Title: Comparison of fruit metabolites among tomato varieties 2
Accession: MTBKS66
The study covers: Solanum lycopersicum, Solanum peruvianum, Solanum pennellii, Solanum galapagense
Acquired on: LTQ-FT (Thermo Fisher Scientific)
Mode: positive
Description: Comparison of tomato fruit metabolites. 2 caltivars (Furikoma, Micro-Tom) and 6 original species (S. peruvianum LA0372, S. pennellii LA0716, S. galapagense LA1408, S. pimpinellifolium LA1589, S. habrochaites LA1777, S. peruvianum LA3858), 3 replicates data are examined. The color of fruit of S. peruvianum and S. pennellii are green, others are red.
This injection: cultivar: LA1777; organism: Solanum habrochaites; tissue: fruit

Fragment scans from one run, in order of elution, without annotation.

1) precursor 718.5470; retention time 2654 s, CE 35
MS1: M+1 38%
#m/z,I
577.4310,100

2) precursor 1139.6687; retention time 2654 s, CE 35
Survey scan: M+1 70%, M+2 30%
#m/z,I
1010.4219,4
1081.5228,100
1082.5200,5
1121.5466,38

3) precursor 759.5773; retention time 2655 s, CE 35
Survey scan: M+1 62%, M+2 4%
#m/z,I
400.2982,16
465.2994,22
479.4753,50
496.2880,100
497.3367,39
502.3630,72
503.4724,49
513.8046,12
520.4637,56
525.3563,32
573.2489,9
576.4783,15
713.5941,11
720.1495,7

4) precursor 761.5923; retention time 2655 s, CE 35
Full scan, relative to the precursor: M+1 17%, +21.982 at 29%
#m/z,I
371.1385,16
432.3232,21
455.3790,18
478.4113,36
479.3013,51
496.7787,55
504.3839,69
505.3969,39
511.5676,19
523.4244,27
536.4057,28
576.3002,31
589.4534,19
743.3790,100

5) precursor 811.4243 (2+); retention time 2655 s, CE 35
#m/z,I
666.2186,14
680.2292,55
680.9832,18
722.7813,14
728.0109,7
736.7853,100
737.4935,38
788.5130,30
793.6525,13
1066.4678,8
1164.4778,10
1165.4932,21
1166.5275,8
1222.5640,8

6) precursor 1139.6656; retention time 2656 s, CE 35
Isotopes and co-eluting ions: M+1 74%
#m/z,I
1010.4595,5
1053.5396,3
1081.5288,100
1082.6360,4
1121.5580,37

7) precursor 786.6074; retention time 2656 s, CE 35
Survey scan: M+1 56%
#m/z,I
478.4479,37
502.3659,94
503.3405,27
504.4388,27
506.3760,20
524.3091,26
553.6501,100
554.4141,16
558.2372,15
645.3909,49
658.0384,21
668.4119,51
754.2706,31
768.2748,35

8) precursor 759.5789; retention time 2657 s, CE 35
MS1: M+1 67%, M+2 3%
#m/z,I
423.1302,7
478.5161,18
479.4224,31
496.4756,25
497.2858,12
502.2870,100
503.3552,59
503.9708,3
575.1324,13
576.4125,4
578.6931,5
714.6307,9

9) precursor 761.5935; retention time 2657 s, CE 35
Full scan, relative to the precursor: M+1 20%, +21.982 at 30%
#m/z,I
384.9031,8
467.4240,20
479.0981,100
481.4594,7
497.3271,38
499.4023,7
504.2233,33
505.5424,52
521.1442,20
521.8472,11
576.6182,76
578.6118,6
595.3074,14
621.6169,39

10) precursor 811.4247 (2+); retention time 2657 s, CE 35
#m/z,I
666.5716,12
679.8154,9
680.4650,51
723.0572,17
728.4754,5
736.8064,100
737.4702,36
788.5363,30
793.7053,12
1066.4814,7
1164.5176,9
1165.5472,20
1166.5703,6
1222.5348,9

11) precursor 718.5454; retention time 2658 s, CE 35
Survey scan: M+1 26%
#m/z,I
577.4177,100

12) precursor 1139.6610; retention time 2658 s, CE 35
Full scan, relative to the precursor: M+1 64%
#m/z,I
1010.5435,4
1053.5768,3
1081.5364,100
1082.6879,4
1121.5852,38

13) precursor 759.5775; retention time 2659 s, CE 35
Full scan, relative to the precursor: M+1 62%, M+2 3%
#m/z,I
264.0665,7
478.5613,13
479.4662,10
496.3684,100
497.2232,12
502.2645,81
503.5622,12
520.3942,27
555.3710,5
575.3400,4
604.5666,27
618.3925,8
741.6700,11
742.8043,4

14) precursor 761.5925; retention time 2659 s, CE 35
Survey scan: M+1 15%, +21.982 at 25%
#m/z,I
344.8021,31
437.4783,17
475.3489,34
491.2233,27
496.3569,43
504.5628,36
505.3406,100
517.2728,63
523.3837,36
548.3410,35
567.3293,24
578.2927,27
601.4091,28
730.6104,37

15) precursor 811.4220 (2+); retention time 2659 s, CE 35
#m/z,I
666.3355,14
679.9324,10
680.5469,37
723.0541,13
736.9037,100
737.9389,4
788.5053,19
793.6293,10
802.0845,4
1066.4766,6
1164.6544,8
1165.5605,16
1166.5084,5
1222.5264,6

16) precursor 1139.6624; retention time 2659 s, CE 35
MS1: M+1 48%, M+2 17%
#m/z,I
1010.4705,4
1081.5239,100
1121.5623,37

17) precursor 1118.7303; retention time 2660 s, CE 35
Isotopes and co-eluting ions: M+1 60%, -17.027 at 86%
#m/z,I
414.2127,63
448.3780,89
496.6748,21
507.3905,28
650.6864,100
779.3318,78
862.2814,81
875.4719,50
877.6364,91
880.1173,20
909.9437,33
941.6210,56
954.3851,41
995.5820,82

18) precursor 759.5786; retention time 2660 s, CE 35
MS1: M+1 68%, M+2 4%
#m/z,I
281.2753,11
320.3129,10
429.9852,29
478.2914,59
479.2352,62
496.5198,100
497.1202,20
503.5234,80
520.1025,4
577.3163,10
656.3223,15
701.4448,10

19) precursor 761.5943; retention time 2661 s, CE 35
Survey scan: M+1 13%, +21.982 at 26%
#m/z,I
447.0828,18
479.3423,41
497.0609,100
504.2935,17
505.3672,46
559.5634,17
576.9216,13
578.4373,34
599.5654,15
680.0182,15
687.3031,20
701.3145,14
702.4570,28
743.2318,30

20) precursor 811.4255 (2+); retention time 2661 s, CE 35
#m/z,I
666.2247,11
680.2552,41
681.0142,14
723.0194,13
736.9371,100
737.8892,5
788.3239,11
788.9354,7
793.7916,5
1066.4325,8
1164.5862,8
1165.4919,14
1166.5051,5
1222.5725,6

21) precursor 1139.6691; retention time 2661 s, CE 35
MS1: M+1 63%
#m/z,I
1010.5107,4
1053.5946,3
1081.5312,100
1082.5986,4
1121.5627,40

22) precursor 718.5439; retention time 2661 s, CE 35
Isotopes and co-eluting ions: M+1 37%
#m/z,I
577.3927,100

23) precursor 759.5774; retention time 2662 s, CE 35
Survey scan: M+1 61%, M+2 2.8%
#m/z,I
263.2185,12
379.1337,11
380.0973,6
478.4057,52
479.3247,24
496.2847,64
497.2725,31
502.3792,100
503.5470,30
520.0574,15
576.4291,8
597.7698,7
631.5456,18
671.3758,9

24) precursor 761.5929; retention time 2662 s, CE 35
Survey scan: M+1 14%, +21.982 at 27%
#m/z,I
467.2793,23
478.4659,43
479.3165,28
496.1104,27
497.1849,42
504.4462,82
505.3412,100
522.3750,31
523.2665,10
576.2822,43
576.9432,14
578.5018,7
677.8390,12
745.5623,64

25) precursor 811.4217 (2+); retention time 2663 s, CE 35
#m/z,I
666.1390,14
666.8063,5
680.2232,53
681.0583,16
722.9232,21
736.8137,100
737.5568,32
788.4776,22
793.7795,11
1066.5837,6
1164.7208,10
1165.5581,19
1166.5239,7
1222.5702,7

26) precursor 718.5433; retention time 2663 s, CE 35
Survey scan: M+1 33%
#m/z,I
576.8110,7
577.4216,100

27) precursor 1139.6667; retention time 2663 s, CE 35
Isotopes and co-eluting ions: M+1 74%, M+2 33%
#m/z,I
1010.5605,4
1053.5537,4
1081.5809,100
1082.5859,4
1111.5540,3
1121.5529,39

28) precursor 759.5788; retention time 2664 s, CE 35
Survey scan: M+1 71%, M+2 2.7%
#m/z,I
478.2455,27
496.4754,85
502.5867,51
503.4399,100
574.5642,34
575.6365,24
665.1149,51
727.3952,23

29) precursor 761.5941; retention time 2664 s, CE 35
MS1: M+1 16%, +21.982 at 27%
#m/z,I
473.2780,20
479.1420,50
496.3967,75
497.3449,75
502.5151,31
504.5867,100
505.5052,86
523.4097,55
573.3348,49
576.4556,54
583.4161,36
627.4044,26
683.7141,20
743.2832,70

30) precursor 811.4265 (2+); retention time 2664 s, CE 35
#m/z,I
666.1677,13
680.2294,55
680.9662,15
722.7972,11
736.7604,100
737.4625,35
788.2907,19
789.0038,7
793.1600,6
793.9828,8
1066.5432,8
1164.5522,10
1165.5422,19
1222.5117,8

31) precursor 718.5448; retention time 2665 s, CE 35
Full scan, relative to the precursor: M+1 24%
#m/z,I
577.4268,100

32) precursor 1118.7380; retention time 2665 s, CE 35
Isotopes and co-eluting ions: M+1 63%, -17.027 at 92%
#m/z,I
339.3507,36
419.7302,100
496.5782,72
610.3024,52
665.2974,81
895.3922,36
1056.4075,79
1074.9326,26

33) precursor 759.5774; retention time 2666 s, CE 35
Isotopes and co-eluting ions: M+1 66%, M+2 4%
#m/z,I
239.8422,6
282.0912,6
478.5372,28
479.3264,11
496.2291,100
497.3447,13
502.4235,61
503.5609,16
519.8336,13
574.6874,7
575.3948,21
576.5091,18
618.0231,15
747.3881,26

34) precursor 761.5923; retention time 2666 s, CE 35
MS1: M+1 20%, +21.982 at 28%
#m/z,I
326.3006,18
478.2641,54
479.4528,24
483.3317,29
496.3087,53
497.5141,36
502.4911,40
504.1987,38
505.4721,100
576.5520,43
578.8815,63
601.1738,39
693.4567,37
743.1935,51

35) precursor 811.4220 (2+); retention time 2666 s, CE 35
#m/z,I
666.2412,13
680.2247,51
680.9776,13
723.0416,15
728.1423,7
736.4242,19
737.0613,100
788.5461,18
793.7022,10
1066.4294,9
1164.4950,7
1165.4722,15
1166.4221,6
1222.4869,7

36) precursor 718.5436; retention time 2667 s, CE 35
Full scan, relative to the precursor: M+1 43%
#m/z,I
577.3953,100

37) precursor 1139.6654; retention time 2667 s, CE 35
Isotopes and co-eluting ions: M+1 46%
#m/z,I
1010.5061,5
1081.5476,100
1111.5522,4
1121.5527,36

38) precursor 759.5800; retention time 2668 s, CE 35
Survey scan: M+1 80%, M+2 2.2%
#m/z,I
478.9681,76
496.5430,56
497.4268,71
502.3893,68
503.3337,100
520.2045,12
520.8198,9
575.3729,35
576.5509,59
587.0010,23
601.4082,11

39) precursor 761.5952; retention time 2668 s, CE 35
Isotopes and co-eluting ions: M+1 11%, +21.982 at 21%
#m/z,I
325.3868,19
342.0652,15
408.0845,23
478.7021,13
479.3677,14
496.5463,100
497.3165,44
503.0104,47
504.4308,62
505.3597,79
576.5795,17
620.5862,30
683.6820,11
701.3041,15

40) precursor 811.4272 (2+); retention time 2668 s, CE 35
#m/z,I
666.2227,9
680.4122,47
722.9465,12
728.1077,6
736.9258,100
788.3141,15
789.0342,7
793.6291,9
802.1529,5
1066.5479,6
1164.4729,6
1165.4468,15
1166.4971,5
1222.5723,6

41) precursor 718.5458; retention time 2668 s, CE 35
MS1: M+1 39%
#m/z,I
577.3785,100

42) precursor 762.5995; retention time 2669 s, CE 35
#m/z,I
305.3524,27
314.9550,48
393.2466,26
436.2597,32
475.1644,35
478.8980,30
480.2131,69
497.3821,55
621.3949,100
633.1544,54
688.0502,41
736.5233,38
744.3046,31
745.0778,72

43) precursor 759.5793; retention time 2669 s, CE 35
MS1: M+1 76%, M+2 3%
#m/z,I
478.2941,8
479.2932,68
496.1009,78
497.2110,74
502.3140,100
503.5037,68
514.9733,12
520.6353,9
521.4935,20
571.1673,7
587.2653,12
629.0915,8
712.9884,8
741.2402,16

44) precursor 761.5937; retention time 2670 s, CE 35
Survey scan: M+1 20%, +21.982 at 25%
#m/z,I
243.1062,30
433.2054,45
449.2798,26
455.2756,46
496.6528,65
497.5236,100
504.4376,58
523.5261,23
548.5740,21
575.3630,24
576.6728,53
620.5022,41
621.3046,39
743.4926,28

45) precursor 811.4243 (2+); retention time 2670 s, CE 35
#m/z,I
666.1627,13
680.2528,48
681.0103,20
722.8644,13
736.7654,100
737.4367,32
788.3367,15
793.6970,10
802.0140,7
995.4113,6
1066.4985,7
1164.4725,6
1165.4729,19
1222.5605,8

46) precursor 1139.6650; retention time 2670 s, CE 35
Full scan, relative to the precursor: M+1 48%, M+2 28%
#m/z,I
1010.5437,4
1053.5049,3
1081.5427,100
1082.6450,4
1121.5837,37

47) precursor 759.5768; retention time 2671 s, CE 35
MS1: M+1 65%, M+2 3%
#m/z,I
441.5154,19
478.2745,42
479.3820,7
496.5967,100
497.2977,33
502.2056,14
503.2553,46
520.5303,11
574.1679,10
577.1935,9
615.2723,9
657.4467,14
661.6636,8
737.6678,8

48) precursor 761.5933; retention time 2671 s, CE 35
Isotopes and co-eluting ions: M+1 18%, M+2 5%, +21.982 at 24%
#m/z,I
381.1628,16
394.3016,17
447.5148,16
478.7131,52
479.4576,65
497.3720,18
504.0177,45
504.8519,29
522.1450,23
547.3325,26
576.3452,25
697.0276,31
741.3068,18
743.6355,100

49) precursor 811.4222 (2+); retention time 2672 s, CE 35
#m/z,I
666.1799,13
680.2604,51
680.9955,16
722.9577,17
728.1083,8
736.7640,100
737.4686,34
788.5034,28
793.3656,10
1066.5286,7
1164.6191,10
1165.5494,17
1166.5338,7
1222.5397,8

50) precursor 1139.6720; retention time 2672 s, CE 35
#m/z,I
1010.5796,4
1053.6321,3
1081.5171,100
1082.6521,4
1121.5916,37

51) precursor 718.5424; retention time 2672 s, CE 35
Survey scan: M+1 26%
#m/z,I
577.3994,100

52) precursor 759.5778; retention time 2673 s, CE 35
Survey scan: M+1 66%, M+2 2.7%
#m/z,I
340.8549,5
418.9722,3
478.3155,100
496.2947,65
497.3428,18
502.3535,52
503.4167,50
520.2889,11
521.1929,4
575.5792,4
576.4194,14
587.7288,4
618.5924,6
697.9610,6

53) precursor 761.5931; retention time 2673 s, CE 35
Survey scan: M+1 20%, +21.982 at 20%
#m/z,I
213.1339,20
454.9677,50
479.3544,100
496.4185,58
497.5228,20
502.9889,39
504.2872,90
505.4169,70
543.4659,25
575.5560,32
686.1132,47
711.7395,29
734.9269,30
743.3716,31

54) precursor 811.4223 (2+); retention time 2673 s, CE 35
#m/z,I
666.1585,13
680.4014,63
722.8962,17
728.1057,7
736.7735,100
737.4927,34
788.5107,24
793.6954,11
1065.4777,5
1066.5000,8
1164.4062,7
1165.5129,18
1166.4716,6
1222.6250,7

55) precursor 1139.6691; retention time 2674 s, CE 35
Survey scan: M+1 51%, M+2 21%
#m/z,I
1010.4833,4
1053.5820,3
1081.5450,100
1082.6960,6
1111.6440,3
1121.6016,39

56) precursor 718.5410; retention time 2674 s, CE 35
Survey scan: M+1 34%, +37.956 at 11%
#m/z,I
577.3675,100

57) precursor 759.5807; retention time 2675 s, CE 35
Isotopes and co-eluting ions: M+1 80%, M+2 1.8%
#m/z,I
436.2949,22
478.2040,13
479.4636,35
481.3384,6
496.2310,75
497.2979,33
502.3214,100
503.4586,63
520.8339,6
576.4186,33
735.5359,8
738.2292,6
741.1510,9
742.1284,41

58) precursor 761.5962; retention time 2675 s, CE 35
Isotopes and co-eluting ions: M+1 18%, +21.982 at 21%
#m/z,I
446.1837,36
478.4841,25
479.3909,20
496.4641,100
497.2073,55
503.4073,65
504.4385,75
523.4095,31
576.2864,54
576.9625,23
578.3138,43
650.4354,24
701.0297,21
702.9601,79

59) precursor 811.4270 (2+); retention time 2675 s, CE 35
#m/z,I
666.2658,12
680.2488,41
680.8829,10
723.0551,13
728.1342,5
736.9349,100
788.3692,13
789.0893,9
793.8746,9
1066.5212,8
1164.4246,6
1165.5021,18
1166.5807,6
1222.5439,8

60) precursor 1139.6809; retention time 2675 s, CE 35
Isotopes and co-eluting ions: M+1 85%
#m/z,I
1010.4789,4
1053.4608,4
1081.5032,100
1082.5913,5
1111.6508,3
1121.5579,39

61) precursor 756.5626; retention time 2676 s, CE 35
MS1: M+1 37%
#m/z,I
435.0620,45
441.2175,40
468.2900,46
471.2668,46
478.5012,85
499.3246,59
502.4782,38
544.5425,100
615.4667,53
629.0151,50
658.5640,60
710.2350,54
738.4479,82
740.4983,40

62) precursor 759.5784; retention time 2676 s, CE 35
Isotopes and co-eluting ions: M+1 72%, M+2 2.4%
#m/z,I
265.2623,10
278.0137,23
422.0596,8
478.3850,48
479.4805,11
496.3725,100
497.2082,71
502.3463,66
503.3425,76
555.2368,27
587.4129,4
736.6536,7

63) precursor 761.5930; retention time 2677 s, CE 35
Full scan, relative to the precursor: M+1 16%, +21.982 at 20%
#m/z,I
449.8350,30
479.4844,74
496.3104,26
497.4491,100
498.3203,18
499.2631,31
504.3914,50
505.6033,88
515.1714,19
523.1300,33
548.4186,29
576.5925,32
611.3356,32
701.0007,46

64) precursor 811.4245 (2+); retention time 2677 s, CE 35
#m/z,I
666.5284,14
680.2746,51
680.9610,18
722.9344,16
736.8007,100
737.4661,35
788.5181,23
793.5764,9
1065.4993,6
1066.5040,7
1164.5089,9
1165.4969,20
1166.5845,5
1222.5718,9

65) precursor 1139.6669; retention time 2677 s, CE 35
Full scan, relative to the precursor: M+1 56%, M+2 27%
#m/z,I
1010.4911,3
1053.6334,3
1081.5485,100
1082.6901,3
1121.5618,36

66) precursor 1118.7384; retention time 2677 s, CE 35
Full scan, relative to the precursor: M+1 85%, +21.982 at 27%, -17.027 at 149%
#m/z,I
752.6893,35
777.1984,14
778.2539,100
849.2577,17
876.2605,12
877.3417,6
962.8745,9
1020.5598,5
1065.2668,26
1091.8086,7
1100.5712,12

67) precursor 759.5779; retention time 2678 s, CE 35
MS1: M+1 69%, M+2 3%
#m/z,I
277.0412,4
444.3790,5
455.2684,13
478.4457,40
479.4321,7
490.1666,23
496.3074,100
497.4000,60
502.3190,57
503.7877,30
520.1112,7
575.7595,18
608.3481,14
741.2640,8

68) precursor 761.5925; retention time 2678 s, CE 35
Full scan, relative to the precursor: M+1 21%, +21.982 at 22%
#m/z,I
483.5047,39
496.4783,91
497.2505,51
498.5387,22
502.4624,36
504.4152,100
505.4758,60
552.8865,14
553.8184,27
576.5927,19
602.3367,17
607.5435,14
620.5226,18
632.7578,15

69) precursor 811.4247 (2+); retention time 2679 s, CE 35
#m/z,I
666.1566,9
680.2433,39
680.9706,10
723.0595,18
728.1689,6
736.9083,100
788.3342,18
789.1821,7
793.8786,5
1066.4769,7
1164.6376,8
1165.5551,16
1166.5767,6
1222.4662,9

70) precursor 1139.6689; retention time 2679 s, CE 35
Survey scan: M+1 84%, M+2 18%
#m/z,I
1010.5629,5
1081.5337,100
1111.6835,3
1121.6011,39

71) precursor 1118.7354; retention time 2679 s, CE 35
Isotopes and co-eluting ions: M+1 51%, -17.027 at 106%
#m/z,I
479.4487,29
546.4915,40
610.2152,39
650.9089,100
680.3489,39
779.0716,50
795.3942,20
815.9077,31
863.8864,25
874.5125,45
948.3394,38
1006.6219,64
1014.4045,38
1072.9218,51

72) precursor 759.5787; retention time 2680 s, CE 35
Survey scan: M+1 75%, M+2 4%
#m/z,I
430.0472,11
478.4289,100
479.5129,28
496.2140,43
497.3094,23
502.3658,66
503.4880,54
554.5029,18
563.7639,28
575.3284,12
576.6027,12
587.5604,12
617.9886,20
715.5370,23

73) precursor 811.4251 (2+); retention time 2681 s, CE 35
#m/z,I
666.1174,8
680.2529,42
681.0579,12
722.9960,11
728.1537,4
736.9320,100
788.3471,15
789.0534,5
793.6478,10
1066.4712,6
1164.4794,7
1165.5067,16
1166.5854,7
1222.5200,9

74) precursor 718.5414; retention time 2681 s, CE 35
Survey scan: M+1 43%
#m/z,I
577.4101,100

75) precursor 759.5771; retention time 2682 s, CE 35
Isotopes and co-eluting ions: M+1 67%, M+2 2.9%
#m/z,I
478.4891,50
479.5308,45
481.4304,11
496.3998,12
497.3178,18
502.4340,100
503.4819,55
504.4977,21
575.6089,28
576.4390,11
587.4527,7
608.4024,22
618.5641,16
734.2256,48

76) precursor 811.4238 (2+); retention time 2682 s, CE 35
#m/z,I
666.4191,15
680.2453,50
680.9959,15
722.8350,14
728.1320,7
736.7821,100
737.4941,40
788.5076,21
793.5960,12
1066.5120,9
1164.5480,8
1165.5165,17
1166.6383,7
1222.6545,11

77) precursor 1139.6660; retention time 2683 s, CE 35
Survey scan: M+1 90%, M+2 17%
#m/z,I
1010.5867,4
1053.5967,3
1081.5046,100
1082.6799,4
1121.6312,38

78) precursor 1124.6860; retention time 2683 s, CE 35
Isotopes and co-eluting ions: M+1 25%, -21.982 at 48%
#m/z,I
994.5889,6
995.6162,8
1038.6342,4
1065.6527,69
1066.6001,100
1096.6112,4
1105.6064,16
1106.5906,25

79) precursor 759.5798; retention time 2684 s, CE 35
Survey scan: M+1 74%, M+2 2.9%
#m/z,I
389.4056,19
390.2166,6
420.2484,21
478.4137,100
479.4952,35
496.3469,47
497.1851,24
502.2733,51
503.5125,23
575.4485,40
576.6364,20
608.2062,16
617.4324,12
687.4368,7

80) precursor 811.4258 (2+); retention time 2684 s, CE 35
#m/z,I
666.1895,10
680.2449,38
680.8932,9
723.0208,13
728.0629,6
736.9725,100
788.3391,19
789.0558,4
793.6210,10
1066.4906,7
1164.5078,6
1165.4834,15
1166.4625,6
1222.6096,7

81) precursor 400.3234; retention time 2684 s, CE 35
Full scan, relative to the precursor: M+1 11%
#m/z,I
320.3756,12
321.2641,100
322.2476,11
340.0760,3

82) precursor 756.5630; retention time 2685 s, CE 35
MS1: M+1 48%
#m/z,I
341.3389,23
467.2516,39
479.3458,23
490.6917,52
500.3565,100
539.4480,23
573.5530,17
613.5887,16
615.4749,91
656.3876,28
658.1906,21
735.1343,25
738.7087,84
741.7488,36

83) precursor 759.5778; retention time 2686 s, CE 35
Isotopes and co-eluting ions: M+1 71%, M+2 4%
#m/z,I
319.3619,8
422.3038,8
423.2924,8
478.4439,52
479.4163,5
480.1176,6
496.3412,42
497.4454,50
502.3351,100
503.4423,30
521.1276,4
576.1646,4
578.3119,4
737.5096,25

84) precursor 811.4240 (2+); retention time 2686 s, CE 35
#m/z,I
666.3044,10
680.2682,49
680.9308,13
722.8068,14
728.1396,7
736.7680,100
737.4642,28
788.4898,27
793.4370,8
794.3050,6
1066.4690,8
1164.4839,6
1165.5432,18
1222.5831,9

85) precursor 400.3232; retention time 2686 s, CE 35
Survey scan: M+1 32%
#m/z,I
295.2664,4
319.3562,9
320.3979,9
321.2875,100
322.2460,13

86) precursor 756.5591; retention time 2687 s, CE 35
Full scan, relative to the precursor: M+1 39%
#m/z,I
319.2575,23
444.3303,71
496.3896,28
500.4902,20
501.8495,9
520.4249,35
573.1782,21
594.7943,20
600.1198,19
615.3082,100
686.1138,25
711.1736,19
738.6424,10
740.4474,11

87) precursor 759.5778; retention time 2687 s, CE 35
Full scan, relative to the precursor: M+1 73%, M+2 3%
#m/z,I
478.1367,53
479.0114,98
502.4226,66
521.4385,37
576.6442,100
599.4158,20
607.8074,47
661.4144,14
713.3735,30

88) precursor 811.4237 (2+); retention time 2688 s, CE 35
#m/z,I
666.2574,16
680.3628,75
681.3785,6
723.0026,21
736.7695,100
737.4987,33
788.5173,24
793.3632,6
794.1334,11
995.5270,5
1066.5433,9
1164.5574,9
1165.5244,21
1222.4747,8

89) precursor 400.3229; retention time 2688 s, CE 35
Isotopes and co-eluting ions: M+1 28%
#m/z,I
271.7446,3
319.3108,11
321.2329,100
322.2614,24
382.3290,3

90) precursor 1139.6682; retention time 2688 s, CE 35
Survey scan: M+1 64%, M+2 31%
#m/z,I
1010.5093,4
1081.5679,100
1082.6021,4
1121.5912,40

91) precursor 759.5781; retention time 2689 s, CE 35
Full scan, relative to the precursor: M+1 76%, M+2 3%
#m/z,I
291.2918,9
478.4637,21
479.4015,27
496.6640,100
497.4396,4
502.3166,60
503.5331,10
519.1876,14
521.5159,34
618.3517,17
631.0002,32
633.4614,6
741.0380,8
